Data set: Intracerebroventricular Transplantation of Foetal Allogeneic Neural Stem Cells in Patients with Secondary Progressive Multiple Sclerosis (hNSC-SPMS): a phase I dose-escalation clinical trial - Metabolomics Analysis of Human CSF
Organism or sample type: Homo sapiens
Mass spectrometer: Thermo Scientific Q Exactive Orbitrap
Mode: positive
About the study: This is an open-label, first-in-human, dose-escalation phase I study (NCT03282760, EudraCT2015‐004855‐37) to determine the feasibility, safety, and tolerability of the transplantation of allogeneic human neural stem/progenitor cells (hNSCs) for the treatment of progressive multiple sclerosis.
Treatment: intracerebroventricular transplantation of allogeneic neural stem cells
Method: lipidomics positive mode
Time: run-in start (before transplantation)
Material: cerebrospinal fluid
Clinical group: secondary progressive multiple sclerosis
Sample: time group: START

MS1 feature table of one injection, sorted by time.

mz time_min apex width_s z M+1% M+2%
266.1198 3.27 1.7e4 8 - - -
180.0454 3.27 1.5e4 9 - - -
203.0880 3.29 1.9e5 46 - - -
263.1454 3.29 8.5e4 48 - - -
175.0644 3.29 7.3e4 47 - - -
218.1066 3.29 6.3e4 59 - - -
237.1376 3.29 4.6e4 50 - - -
160.0457 3.29 4.4e4 51 - - -
551.5035 3.29 3.4e4 7 - - -
321.0803 3.29 2.8e4 38 - - -
346.1010 3.29 2.4e4 35 - - -
203.0341 3.29 2.4e4 36 - - -
314.2774 3.29 1.5e4 8 - - -
279.1482 3.31 1.3e5 48 - - -
219.0303 3.31 9.6e4 57 - - -
540.5356 3.31 7.9e4 8 1 51 -
363.1568 3.31 5.4e4 61 - - -
219.0656 3.31 5.2e4 46 - - -
221.0988 3.31 3.8e4 47 - - -
460.1892 3.31 3.1e4 51 - - -
200.0345 3.31 2.6e4 38 - - -
279.1232 3.31 2.3e4 42 - - -
279.1120 3.31 2.2e4 48 - - -
201.1086 3.31 2.1e4 35 - - -
347.0963 3.31 1.8e4 31 - - -
601.4873 3.34 3.2e4 30 - - -
579.5351 3.36 8.3e4 7 - - -
614.5722 3.36 5.6e4 7 - - -
568.5668 3.38 5.4e4 7 - - -
199.0393 3.38 3.5e4 56 - - -
457.1538 3.38 2.0e4 37 - - -
656.5829 3.40 4.8e4 5 - - -
263.0917 3.40 2.8e4 50 - - -
602.4898 3.40 1.8e4 14 - - -
607.5664 3.42 6.4e4 7 - - -
642.6034 3.42 5.3e4 8 - - -
738.5916 3.42 2.9e4 20 1 58 -
218.0702 3.44 9.9e4 60 - - -
647.4590 3.44 6.9e4 7 - - -
235.1220 3.44 5.1e4 53 - - -
341.3054 3.44 3.8e4 43 - - -
197.0289 3.44 1.8e4 18 - - -
423.1780 3.44 1.7e4 38 - - -
203.0628 3.47 3.6e4 44 - - -
684.6137 3.47 3.0e4 5 - - -
1054.2972 3.47 2.3e4 12 - - -
266.1198 3.47 2.1e4 17 - - -
202.0676 3.47 1.9e4 89 - - -
259.0968 3.47 1.7e4 8 - - -
197.1287 3.47 1.6e4 12 - - -
204.1167 3.49 3.9e4 12 - - -
1128.3150 3.49 3.3e4 5 1 105 89
531.2725 3.49 2.9e4 68 - - -
424.2177 3.49 2.9e4 64 - - -
665.5694 3.49 2.3e4 16 - - -
240.0757 3.49 1.7e4 10 - - -
284.9725 3.51 1.6e5 56 - - -
448.9788 3.51 8.0e4 34 - - -
546.9560 3.51 5.9e4 37 - - -
366.9758 3.51 3.2e4 96 - - -
562.9298 3.51 2.9e4 85 - - -
316.9206 3.51 2.7e4 46 - - -
136.9403 3.51 2.4e4 78 - - -
382.9497 3.51 2.1e4 48 - - -
394.3462 3.51 1.9e4 78 - - -
710.9622 3.51 1.9e4 33 - - -
221.0448 3.51 1.6e4 20 - - -
660.6144 3.53 1.1e5 17 1 58 14
239.0758 3.53 3.9e4 30 - - -
679.0143 3.53 1.7e4 30 - - -
424.3638 3.53 1.7e4 47 - - -
221.1346 3.53 1.5e4 9 - - -
727.6820 3.55 7.7e4 21 1 54 -
685.6366 3.55 3.4e4 18 - - -
740.6766 3.55 2.9e4 5 - - -
657.6047 3.55 2.1e4 9 - - -
417.1298 3.55 1.6e4 17 - - -
471.2146 3.57 4.1e4 65 - - -
433.0049 3.60 5.7e4 42 - - -
464.9529 3.60 5.3e4 48 - - -
674.6301 3.60 3.6e4 21 - - -
612.9850 3.60 3.2e4 43 - - -
628.9590 3.60 3.0e4 47 - - -
156.0422 3.60 2.0e4 16 - - -
782.7235 3.62 5.5e4 7 1 61 -
768.7077 3.62 5.5e4 7 - - -
699.6508 3.62 2.8e4 20 - - -
794.7234 3.62 2.6e4 5 - - -
597.0111 3.62 2.4e4 46 - - -
381.2978 3.62 1.8e4 51 - - -
809.6668 3.62 1.7e4 7 - - -
556.4426 3.62 1.5e4 10 - - -
769.6744 3.64 1.5e5 14 1 57 24
796.7389 3.64 1.0e5 7 1 51 -
420.2465 3.64 8.9e4 89 - - -
530.9821 3.64 7.0e4 37 - - -
300.9465 3.64 6.8e4 51 - - -
515.0081 3.64 5.9e4 43 - - -
804.7110 3.64 4.8e4 16 1 66 38
964.7395 3.64 3.7e4 5 - - -
559.4942 3.64 2.4e4 70 - - -
480.9268 3.64 2.3e4 27 - - -
457.1368 3.64 2.2e4 34 - - -
420.2650 3.64 2.1e4 79 - - -
570.4581 3.64 2.0e4 83 - - -
381.1674 3.66 1.9e5 94 1 24 -
489.2252 3.66 1.1e5 86 - - -
423.2143 3.66 9.5e4 137 - - -
810.7546 3.66 6.8e4 5 1 55 -
822.7548 3.66 4.0e4 10 - - -
492.4052 3.66 3.2e4 89 - - -
848.7698 3.66 3.2e4 10 - - -
312.3263 3.66 2.6e4 102 - - -
966.7504 3.66 2.1e4 5 - - -
472.2181 3.66 1.4e4 17 - - -
146.1177 3.66 1.3e4 22 - - -
251.1643 3.68 2.5e5 100 - - -
441.2251 3.68 2.1e5 98 1 27 -
824.7702 3.68 1.0e5 8 1 54 -
483.2722 3.68 7.7e4 102 - - -
850.7855 3.68 4.6e4 5 1 65 -
902.8166 3.68 4.5e4 7 1 57 -
876.8008 3.68 4.0e4 10 - - -
432.2469 3.68 2.4e4 69 - - -
449.2735 3.68 2.3e4 73 - - -
452.3949 3.68 1.9e4 50 - - -
551.5035 3.68 1.9e4 5 - - -
156.1385 3.68 1.7e4 65 - - -
300.1676 3.68 1.5e4 43 - - -
527.3202 3.71 6.4e4 85 1 26 -
838.7854 3.71 3.7e4 10 - - -
416.2153 3.71 2.1e4 125 - - -
156.1020 3.71 1.2e4 17 - - -
257.2669 3.73 1.8e5 90 - - -
184.1891 3.73 6.4e4 91 - - -
968.7704 3.73 4.8e4 8 1 73 -
202.9695 3.73 4.8e4 85 - - -
852.8013 3.73 4.2e4 12 1 55 -
218.9435 3.73 2.9e4 86 - - -
473.2900 3.73 2.0e4 77 - - -
734.3898 3.73 1.9e4 69 - - -
157.0973 3.73 1.2e4 18 - - -
972.8991 3.75 6.0e4 18 1 77 41
490.2287 3.75 3.8e4 59 - - -
453.2251 3.75 2.6e4 72 - - -
170.1734 3.75 2.6e4 86 - - -
538.3168 3.75 2.1e4 79 - - -
575.1055 3.75 1.9e4 66 - - -
261.1487 3.77 2.5e4 102 - - -
279.2321 3.77 1.3e4 20 - - -
1081.9575 3.77 1.3e4 12 1 89 -
169.1337 3.77 1.2e4 27 - - -
448.2697 3.79 7.7e4 85 - - -
173.0963 3.79 4.3e4 89 - - -
1116.9970 3.79 2.2e4 13 1 93 -
633.1916 3.79 1.4e4 27 - - -
367.3767 3.79 1.3e4 27 - - -
322.3189 3.79 1.2e4 35 - - -
168.0373 3.79 1.2e4 18 - - -
937.8614 3.81 9.5e4 17 1 81 39
438.2760 3.81 3.6e4 82 - - -
336.3263 3.81 3.0e4 112 - - -
311.3140 3.81 1.9e4 59 - - -
430.2438 3.81 1.0e4 23 - - -
341.1750 3.84 7.2e4 91 - - -
378.2181 3.84 6.3e4 83 - - -
486.2761 3.84 4.2e4 82 - - -
313.1436 3.84 2.4e4 128 - - -
661.3583 3.84 2.2e4 70 - - -
716.3794 3.84 1.5e4 26 - - -
186.1490 3.84 1.5e4 39 - - -
155.1180 3.84 1.1e4 18 - - -
470.2542 3.86 1.3e4 17 - - -
647.4588 3.86 1.1e4 16 - - -
421.2502 3.88 1.9e4 44 - - -
342.1783 3.90 2.0e4 70 - - -
329.1749 3.90 1.6e4 25 - - -
1286.1871 3.90 1.4e4 18 - - -
174.1491 3.92 1.4e4 16 - - -
501.0867 3.92 1.3e4 16 - - -
394.1799 3.94 4.0e4 82 - - -
401.1596 3.94 1.3e4 14 - - -
211.1239 3.94 1.2e4 12 - - -
383.2219 3.97 2.2e4 77 - - -
142.1228 3.97 1.7e4 38 - - -
556.4423 3.97 1.3e4 12 - - -
144.1384 3.97 1.2e4 13 - - -
450.2492 3.99 2.4e4 76 - - -
202.1803 3.99 1.8e4 52 - - -
160.1333 3.99 1.3e4 26 - - -
136.7346 3.99 9.0e3 7 - - -
461.2900 4.01 1.2e5 94 - - -
227.0834 4.01 2.4e4 76 - - -
344.3526 4.01 1.6e4 23 - - -
414.1857 4.01 1.5e4 31 - - -
323.1644 4.01 1.2e4 20 - - -
297.2904 4.01 1.2e4 13 - - -
205.0039 4.03 5.2e4 77 - - -
412.1887 4.03 4.7e4 55 - - -
468.2654 4.03 2.2e4 76 - - -
